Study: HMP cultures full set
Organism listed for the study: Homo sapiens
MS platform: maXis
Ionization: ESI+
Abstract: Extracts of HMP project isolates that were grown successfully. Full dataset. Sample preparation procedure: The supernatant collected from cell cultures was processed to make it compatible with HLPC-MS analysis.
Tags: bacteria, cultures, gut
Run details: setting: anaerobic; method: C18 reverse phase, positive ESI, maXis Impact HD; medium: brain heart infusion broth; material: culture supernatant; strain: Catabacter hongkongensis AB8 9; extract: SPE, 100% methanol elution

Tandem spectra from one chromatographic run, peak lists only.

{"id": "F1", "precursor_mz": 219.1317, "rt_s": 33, "data": [[132.101,100],[219.131,77],[86.093,57],[175.083,31],[107.044,26],[132.039,21],[173.128,21],[120.078,17],[130.063,13],[201.124,12],[165.094,10],[175.114,10],[115.051,10],[95.056,9]]}

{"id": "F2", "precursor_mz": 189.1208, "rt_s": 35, "data": [[132.100,100],[86.094,59],[143.116,56],[189.123,24],[120.079,13],[141.064,9],[144.118,7],[133.103,6],[171.108,4],[87.101,3],[161.118,3],[125.029,3],[103.051,3],[142.955,2]]}

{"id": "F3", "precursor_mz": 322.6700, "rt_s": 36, "data": [[143.116,100],[86.058,83],[86.094,69],[171.110,26],[175.118,25],[154.059,17],[171.072,16],[159.073,16],[141.066,15],[238.118,15],[130.097,14],[158.088,14],[300.119,13],[144.117,13]]}

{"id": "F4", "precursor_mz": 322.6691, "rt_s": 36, "data": [[143.115,100],[86.092,72],[86.058,55],[238.114,30],[175.117,26],[143.081,17],[171.110,15],[195.108,14],[171.075,12],[241.126,12],[277.109,11],[112.089,10],[129.097,9],[158.090,9]]}

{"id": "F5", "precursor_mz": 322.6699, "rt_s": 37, "data": [[143.117,100],[86.057,57],[86.095,50],[238.118,27],[116.069,17],[175.115,9],[159.074,9],[171.112,8],[125.073,7],[298.114,6],[154.063,6],[130.094,6],[143.076,5],[151.122,5]]}

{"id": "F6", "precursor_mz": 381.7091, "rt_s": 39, "data": [[136.074,100],[292.127,22],[129.101,21],[101.070,11],[84.042,11],[240.134,11],[215.134,10],[291.174,10],[119.044,10],[91.052,8],[84.077,8],[156.070,8],[137.078,7],[260.150,7]]}

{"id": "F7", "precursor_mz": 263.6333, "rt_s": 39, "data": [[110.070,100],[84.043,41],[86.095,36],[227.113,30],[83.058,23],[228.112,11],[85.047,6],[181.107,6],[157.130,6],[102.060,6],[144.113,6],[85.024,5],[245.138,5],[141.064,5]]}

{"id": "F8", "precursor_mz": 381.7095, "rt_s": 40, "data": [[136.073,100],[215.136,44],[129.099,41],[137.077,28],[292.126,24],[110.071,23],[84.078,21],[205.094,18],[147.043,18],[380.179,18],[373.196,17],[91.053,16],[239.149,16],[192.052,14]]}

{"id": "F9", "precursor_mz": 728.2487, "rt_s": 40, "data": [[147.074,100],[728.240,69],[679.758,61],[130.046,48],[171.076,45],[129.099,43],[262.105,43],[201.122,37],[679.258,36],[227.065,28],[331.159,27],[199.107,26],[606.219,23],[415.178,23]]}

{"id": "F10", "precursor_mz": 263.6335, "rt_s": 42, "data": [[110.070,100],[84.043,86],[227.114,47],[86.094,30],[166.058,11],[102.052,10],[210.102,10],[251.145,8],[262.128,8],[169.062,7],[85.027,7],[141.065,6],[143.116,6],[138.064,5]]}

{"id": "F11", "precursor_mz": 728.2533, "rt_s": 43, "data": [[679.267,100],[728.249,93],[679.766,91],[147.075,54],[129.102,51],[130.046,48],[262.096,35],[680.268,35],[444.247,30],[670.248,30],[331.163,25],[670.751,25],[185.049,24],[227.071,19]]}

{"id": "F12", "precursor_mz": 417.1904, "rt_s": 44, "data": [[417.194,100],[129.099,38],[84.042,32],[148.060,22],[130.054,21],[415.228,19],[136.070,18],[104.055,16],[102.050,15],[155.076,15],[243.096,15],[241.082,13],[113.082,13],[141.102,12]]}
